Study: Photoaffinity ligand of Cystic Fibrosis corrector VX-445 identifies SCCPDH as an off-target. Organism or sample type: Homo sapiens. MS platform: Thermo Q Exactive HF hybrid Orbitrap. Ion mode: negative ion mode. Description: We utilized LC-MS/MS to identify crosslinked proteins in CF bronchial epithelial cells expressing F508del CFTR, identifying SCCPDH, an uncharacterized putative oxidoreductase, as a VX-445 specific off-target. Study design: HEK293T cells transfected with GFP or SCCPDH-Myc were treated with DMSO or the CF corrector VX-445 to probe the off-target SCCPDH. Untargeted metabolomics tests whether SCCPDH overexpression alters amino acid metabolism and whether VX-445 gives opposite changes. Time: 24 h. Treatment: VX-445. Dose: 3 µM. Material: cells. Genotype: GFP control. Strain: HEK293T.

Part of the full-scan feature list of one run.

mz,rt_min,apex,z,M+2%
224.908,0.02,7.4e4,-,-
163.928,0.02,2.8e4,-,-
104.927,0.02,2.2e4,-,-
353.849,0.03,7.9e4,-,-
307.856,0.03,6.7e4,-,-
100.905,0.03,4.8e4,-,-
192.932,0.03,2.8e4,-,-
482.789,0.03,2.2e5,1,23
554.719,0.03,6.8e4,-,-
189.931,0.03,6.3e4,-,-
308.864,0.03,6.0e4,-,-
628.720,0.03,4.3e4,1,-
145.941,0.03,4.0e4,-,-
476.776,0.03,3.8e4,-,-
586.691,0.03,3.5e4,1,-
316.801,0.03,2.9e4,-,-
326.830,0.04,1.8e5,-,-
106.041,0.04,1.6e5,-,-
334.863,0.04,1.3e5,-,-
335.862,0.04,6.8e4,-,-
328.827,0.04,6.1e4,-,-
480.794,0.04,4.8e4,-,-
147.938,0.04,4.0e4,-,-
340.854,0.04,3.6e4,-,-
337.859,0.04,3.2e4,-,-
732.623,0.04,2.3e4,1,47
192.928,0.05,7.0e4,-,-
654.679,0.05,2.6e4,-,-
106.041,0.10,1.7e5,-,-
106.041,0.24,1.2e5,-,-
106.041,0.27,1.9e5,-,-
83.025,0.27,2.5e4,-,-
106.040,0.32,9.0e4,-,-
162.838,0.32,1.3e5,-,-
160.841,0.37,1.3e5,-,-
164.835,0.37,4.2e4,-,-
106.040,0.38,1.3e5,-,-
106.041,0.50,1.6e5,-,-
106.041,0.62,2.0e5,-,-
173.926,0.62,3.3e4,-,-
106.041,0.65,2.2e5,-,-
115.920,0.74,5.2e4,-,-
106.040,0.80,1.3e5,-,-
117.928,0.80,3.6e4,-,-
99.926,0.80,3.0e4,-,-
106.040,0.96,1.3e5,-,-
106.041,1.05,1.6e5,-,-
144.964,1.13,1.2e5,-,-
194.905,1.17,2.3e4,-,-
489.278,1.17,6.7e4,1,-
589.063,1.17,2.4e4,-,-
485.069,1.18,1.0e5,1,10
403.066,1.19,5.8e4,-,-
165.040,1.20,5.3e4,-,-
248.973,1.20,2.6e4,-,-
313.079,1.20,3.5e4,-,-
473.283,1.21,6.1e4,1,-
376.052,1.21,5.2e4,-,-
465.304,1.21,2.6e4,-,-
596.228,1.21,1.9e5,1,-
293.179,1.21,1.5e5,1,-
421.227,1.21,7.8e4,1,-
98.949,1.21,3.1e4,-,-
208.097,1.21,3.9e4,-,-
195.003,1.21,3.2e4,-,-
307.195,1.21,3.0e4,-,-
337.206,1.21,2.9e4,-,-
239.059,1.22,5.5e4,-,-
553.251,1.22,5.4e4,1,-
239.129,1.22,4.6e4,-,-
330.046,1.22,4.3e4,-,-
223.028,1.22,3.4e4,-,-
136.862,1.22,3.1e4,-,-
255.026,1.22,2.5e4,-,-
565.287,1.22,2.5e4,-,-
321.211,1.22,2.2e4,-,-
169.833,1.23,6.3e4,-,-
323.172,1.23,5.9e4,-,-
106.040,1.23,1.9e5,-,-
279.164,1.23,4.6e4,-,-
297.243,1.23,3.9e4,-,-
247.044,1.23,3.4e4,-,-
155.143,1.23,2.7e4,-,-
627.288,1.23,2.3e4,-,-
269.212,1.23,2.3e4,-,-
479.214,1.24,6.4e4,1,-
309.175,1.24,5.2e4,-,-
255.197,1.24,3.5e4,-,-
249.150,1.24,3.0e4,-,-
167.836,1.24,7.7e4,-,-
259.816,1.24,3.2e4,-,-
293.050,1.24,2.4e4,-,-
327.254,1.24,2.2e4,-,-
255.822,1.24,9.9e4,-,-
257.819,1.24,8.7e4,-,-
207.139,1.24,3.1e4,-,-
283.192,1.24,2.5e4,-,-
353.201,1.25,3.5e4,-,-
313.239,1.25,2.8e4,-,-
519.245,1.25,2.4e4,-,-
501.000,1.25,2.4e4,-,-
463.219,1.25,1.4e5,1,-
509.224,1.25,6.3e4,-,-
253.145,1.25,5.6e4,-,-
269.082,1.25,3.1e4,-,-
295.155,1.25,2.4e4,-,-
195.810,1.26,2.1e5,-,-
283.080,1.26,5.9e4,-,-
435.224,1.26,5.3e4,-,-
423.187,1.26,4.0e4,-,-
269.176,1.26,3.3e4,-,-
201.802,1.26,2.9e4,-,-
345.119,1.26,2.5e4,-,-
199.805,1.26,1.2e5,-,-
537.256,1.26,1.0e5,-,-
391.161,1.26,7.1e4,-,-
389.182,1.26,6.9e4,1,-
521.261,1.26,6.8e4,1,-
193.087,1.26,4.3e4,-,-
285.207,1.26,3.2e4,-,-
435.187,1.27,2.0e5,1,-
447.224,1.27,8.3e4,1,-
417.211,1.27,5.5e4,-,-
465.198,1.27,4.2e4,-,-
451.219,1.27,3.5e4,-,-
505.266,1.27,3.3e4,-,-
549.256,1.27,2.7e4,-,-
244.985,1.27,2.4e4,-,-
565.251,1.27,2.3e4,-,-
134.894,1.27,2.2e4,-,-
213.149,1.27,6.1e4,-,-
239.092,1.27,5.9e4,-,-
241.144,1.27,5.7e4,-,-
373.187,1.27,5.6e4,-,-
151.112,1.27,2.8e4,-,-
685.330,1.27,2.3e4,-,-
270.171,1.27,2.2e4,-,-
475.219,1.28,3.7e4,-,-
451.182,1.28,3.6e4,-,-
491.214,1.28,3.6e4,-,-
595.298,1.28,3.1e4,-,-
433.172,1.28,2.7e4,-,-
255.160,1.28,2.3e4,-,-
138.019,1.28,2.0e5,-,-
375.166,1.28,6.8e4,-,-
477.234,1.28,4.8e4,-,-
449.203,1.28,4.6e4,-,-
469.029,1.28,4.1e4,-,-
431.229,1.28,3.8e4,-,-
433.208,1.28,3.6e4,-,-
437.203,1.28,3.3e4,-,-
461.203,1.28,3.3e4,-,-
171.831,1.28,2.9e4,-,-
525.256,1.28,2.8e4,-,-
538.259,1.28,2.7e4,-,-
477.198,1.28,2.5e4,-,-
199.134,1.28,2.5e4,-,-
299.186,1.28,2.4e4,-,-
505.230,1.28,2.4e4,-,-
315.137,1.28,8.7e4,1,-
377.145,1.28,4.6e4,-,-
611.293,1.28,3.8e4,-,-
359.171,1.28,3.0e4,-,-
447.187,1.28,2.9e4,-,-
417.177,1.28,2.6e4,-,-
461.240,1.28,2.4e4,-,-
363.130,1.28,2.4e4,-,-
257.176,1.28,2.4e4,-,-
419.229,1.28,2.3e4,-,-
151.039,1.28,2.2e4,-,-
243.160,1.29,8.9e4,-,-
211.097,1.29,8.8e4,-,-
405.177,1.29,4.0e4,-,-
509.261,1.29,3.9e4,-,-
185.118,1.29,3.5e4,-,-
215.165,1.29,3.2e4,-,-
271.192,1.29,2.8e4,-,-
283.155,1.29,2.5e4,-,-
287.012,1.29,2.3e4,-,-
401.182,1.29,2.2e4,-,-
100.933,1.29,1.4e5,-,-
403.197,1.29,5.0e4,-,-
431.192,1.29,2.8e4,-,-
192.066,1.29,2.7e4,-,-
341.161,1.29,2.7e4,-,-
167.107,1.29,2.7e4,-,-
375.202,1.29,2.6e4,-,-
315.182,1.29,2.3e4,-,-
467.013,1.29,2.3e4,-,-
493.266,1.29,2.2e4,-,-
243.124,1.30,4.8e4,-,-
403.161,1.30,2.9e4,-,-
97.066,1.30,6.2e4,-,-
335.135,1.30,5.7e4,-,-
227.129,1.30,5.1e4,-,-
111.044,1.30,3.0e4,-,-
139.076,1.30,2.7e4,-,-
449.239,1.30,2.3e4,-,-
551.271,1.30,2.3e4,-,-
535.022,1.30,2.2e4,-,-
